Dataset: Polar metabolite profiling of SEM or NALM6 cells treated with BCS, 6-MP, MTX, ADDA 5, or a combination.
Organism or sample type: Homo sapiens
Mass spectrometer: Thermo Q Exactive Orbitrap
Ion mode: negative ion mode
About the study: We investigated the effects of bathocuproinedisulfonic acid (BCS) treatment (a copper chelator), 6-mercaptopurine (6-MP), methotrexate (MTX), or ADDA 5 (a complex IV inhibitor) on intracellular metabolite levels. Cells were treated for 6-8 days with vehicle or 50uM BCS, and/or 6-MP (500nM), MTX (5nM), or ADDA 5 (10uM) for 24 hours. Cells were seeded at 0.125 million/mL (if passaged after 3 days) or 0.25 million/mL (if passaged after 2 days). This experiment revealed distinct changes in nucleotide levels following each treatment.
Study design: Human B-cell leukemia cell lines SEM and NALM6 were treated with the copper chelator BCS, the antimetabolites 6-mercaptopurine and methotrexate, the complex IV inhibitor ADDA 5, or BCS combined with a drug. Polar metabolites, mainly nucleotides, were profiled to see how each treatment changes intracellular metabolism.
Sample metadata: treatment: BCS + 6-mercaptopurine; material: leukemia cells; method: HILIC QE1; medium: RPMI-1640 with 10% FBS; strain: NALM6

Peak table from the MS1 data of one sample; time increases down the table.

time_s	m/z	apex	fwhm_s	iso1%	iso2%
231	394.751	1.7e6	10	-	-
232	416.947	9.3e5	8	-	-
233	82.996	4.8e6	22	-	-
233	234.970	4.3e6	4	-	-
233	91.727	3.6e6	27	-	-
233	353.975	3.4e6	11	-	-
235	155.976	5.8e6	30	-	-
235	200.013	3.3e6	25	-	-
235	232.986	2.4e6	3	-	-
235	262.980	1.6e6	6	-	-
235	258.031	1.5e6	5	-	-
236	206.990	5.1e6	24	-	-
236	257.870	4.7e6	4	-	-
236	87.995	3.8e6	16	-	-
236	258.095	3.1e6	6	-	-
238	154.963	6.1e6	22	-	-
238	305.971	6.0e6	19	-	-
238	307.004	5.4e6	5	-	-
238	98.743	5.1e6	29	-	-
238	260.969	4.9e6	17	-	-
238	87.996	4.8e6	17	-	-
238	123.994	4.0e6	16	-	-
238	154.996	3.4e6	14	-	-
238	220.974	3.0e6	18	-	-
238	395.995	2.4e6	15	-	-
238	237.977	1.2e6	5	-	-
240	202.987	4.3e6	19	-	-
240	126.986	3.4e6	10	-	-
240	395.007	2.8e6	8	-	-
240	366.970	2.5e6	5	-	-
240	241.974	2.4e6	13	-	-
240	229.999	1.8e6	8	-	-
240	230.995	1.8e6	21	-	-
241	174.002	5.0e6	22	-	-
241	201.021	4.0e6	17	-	-
241	394.916	2.6e6	10	-	-
241	416.947	2.4e6	5	-	-
241	228.008	2.3e6	11	-	-
241	257.936	2.0e6	10	-	-
241	198.986	1.9e6	6	-	-
243	207.983	4.9e6	22	-	-
243	257.960	4.4e6	22	-	-
244	189.992	6.7e6	27	-	-
244	135.986	6.4e6	24	-	-
244	185.969	5.8e6	17	-	-
244	812.921	4.7e6	6	-	-
244	88.105	2.2e6	14	-	-
244	277.944	1.4e6	7	-	-
245	256.974	3.4e6	13	-	-
245	261.661	2.0e6	25	-	-
246	177.979	5.0e6	30	-	-
246	234.985	5.0e6	16	-	-
246	225.997	4.7e6	25	-	-
246	335.017	3.0e6	17	-	-
246	174.015	2.6e6	6	-	-
246	147.015	2.3e6	10	-	-
246	395.942	2.0e6	10	-	-
246	88.107	1.7e6	11	-	-
247	642.948	9.1e5	6	-	-
247	261.974	6.7e6	26	26	37
247	228.997	5.4e6	16	-	-
247	134.007	5.0e6	22	-	-
247	205.974	3.8e6	8	-	-
247	167.005	3.0e6	14	-	-
247	226.010	2.8e6	24	-	-
247	229.016	2.7e6	19	-	-
247	310.977	2.6e6	5	-	-
247	273.985	2.3e6	8	-	-
247	273.969	2.1e6	13	-	-
249	416.947	8.1e5	5	-	-
251	201.021	4.4e6	8	-	-
251	232.986	2.5e6	10	-	-
251	258.016	1.5e6	6	-	-
251	345.001	1.4e6	8	-	-
251	244.008	1.4e6	5	-	-
251	237.977	1.1e6	10	-	-
252	262.984	4.2e6	5	-	-
252	189.979	3.8e6	6	-	-
252	87.997	3.6e6	8	-	-
252	176.984	2.3e6	10	-	-
252	178.987	2.3e6	6	-	-
252	364.992	1.5e6	8	-	-
252	302.015	1.3e6	13	-	-
254	278.999	1.9e6	8	-	-
255	235.978	3.7e6	5	-	-
255	247.978	3.5e6	5	-	-
255	263.972	2.6e6	6	-	-
255	230.995	1.9e6	5	-	-
255	243.990	1.8e6	14	-	-
259	277.996	6.2e6	5	-	-
259	321.985	6.0e6	5	-	-
259	394.924	3.7e6	6	-	-
259	366.971	1.4e6	3	-	-
260	398.967	5.2e6	5	-	-
260	625.949	5.1e6	5	-	-
260	258.004	6.7e6	4	-	-
260	258.092	3.6e6	3	-	-
260	795.937	3.5e6	8	-	-
260	257.956	3.5e6	5	-	-
260	129.019	2.6e6	10	-	-
260	140.991	2.4e6	11	-	-
260	275.014	1.9e6	5	-	-
260	244.008	1.6e6	3	-	-
261	261.668	2.3e6	8	-	-
263	275.973	6.5e6	6	-	-
263	234.970	6.3e6	6	-	-
263	382.965	5.3e6	8	-	-
263	208.974	5.3e6	10	-	-
263	202.987	4.2e6	8	-	-
263	261.990	2.8e6	7	-	-
263	352.981	2.6e6	6	-	-
263	237.977	1.9e6	8	-	-
263	305.979	1.4e6	7	-	-
265	201.021	4.8e6	8	-	-
265	258.008	4.1e6	3	-	-
265	207.983	3.9e6	11	-	-
265	247.978	3.6e6	5	-	-
265	173.007	3.5e6	5	-	-
265	123.986	3.2e6	6	-	-
265	198.002	3.0e6	6	-	-
265	167.005	2.9e6	6	-	-
265	212.018	2.8e6	6	-	-
265	139.023	2.5e6	10	-	-
265	230.995	2.0e6	6	-	-
267	258.004	5.2e6	20	-	-
267	246.985	4.5e6	7	-	-
267	226.009	3.9e6	6	-	-
267	243.990	2.2e6	3	-	-
268	395.941	2.0e6	6	-	-
268	626.953	1.2e6	8	-	-
269	245.972	4.0e6	5	-	-
269	306.971	1.9e6	10	-	-
269	302.015	7.3e5	11	-	-
270	257.960	4.3e6	4	-	-
270	234.985	4.3e6	17	-	-
270	263.972	2.3e6	5	-	-
270	353.975	2.3e6	11	-	-
270	262.980	1.2e6	8	-	-
270	279.991	1.2e6	5	-	-
271	229.977	1.6e6	6	-	-
273	260.969	6.2e6	3	-	-
273	123.986	3.9e6	13	-	-
273	257.873	3.6e6	4	-	-
274	398.956	5.3e6	6	-	-
274	171.015	6.9e6	14	-	-
274	307.004	5.3e6	18	-	-
274	233.977	4.4e6	4	-	-
274	155.976	4.3e6	14	-	-
274	87.996	4.3e6	13	-	-
274	258.094	3.9e6	3	-	-
274	306.962	2.6e6	5	-	-
274	184.023	2.6e6	14	-	-
274	229.016	2.3e6	13	-	-
274	303.007	1.4e6	8	-	-
276	261.974	6.7e6	16	-	-
276	214.987	4.9e6	14	-	-
276	154.996	4.7e6	6	-	-
276	139.986	4.1e6	13	-	-
276	123.994	3.7e6	14	-	-
276	164.989	3.5e6	25	-	-
276	273.969	2.2e6	5	-	-
276	310.977	1.9e6	19	-	-
277	323.982	7.8e5	6	-	-
278	410.960	6.3e6	3	-	-
278	234.970	5.4e6	5	-	-
278	188.984	5.1e6	11	-	-
278	134.007	4.4e6	14	-	-
278	206.990	4.3e6	14	-	-
278	395.178	2.7e6	10	-	-
279	306.967	4.0e6	18	-	-
279	244.008	6.5e5	10	-	-
279	232.993	5.1e6	11	-	-
279	236.969	4.2e6	12	-	-
279	225.997	4.0e6	8	-	-
279	120.999	3.9e6	16	-	-
279	154.963	3.8e6	14	-	-
279	220.974	3.6e6	7	-	-
279	257.869	3.2e6	12	-	-
279	91.727	2.8e6	21	-	-
279	124.987	2.4e6	10	-	-
279	230.995	2.1e6	10	-	-
280	395.000	6.7e6	10	-	-
280	395.016	2.3e6	5	-	-
280	305.979	6.6e5	8	-	-
281	189.992	6.8e6	14	-	-
281	135.986	6.6e6	16	-	-
281	436.046	5.9e6	5	24	-
281	98.743	4.8e6	14	-	-
281	394.923	4.6e6	8	-	-
281	208.974	4.6e6	13	-	-
281	333.043	3.8e6	6	-	-
281	202.987	3.7e6	5	-	-
281	352.981	3.0e6	6	-	-
281	235.978	2.9e6	14	-	-
281	247.978	2.8e6	7	-	-
281	395.172	2.5e6	3	-	-
281	345.002	2.2e6	11	-	-
281	273.985	2.1e6	10	-	-
281	259.963	2.1e6	11	-	-
281	243.991	1.4e6	10	-	-
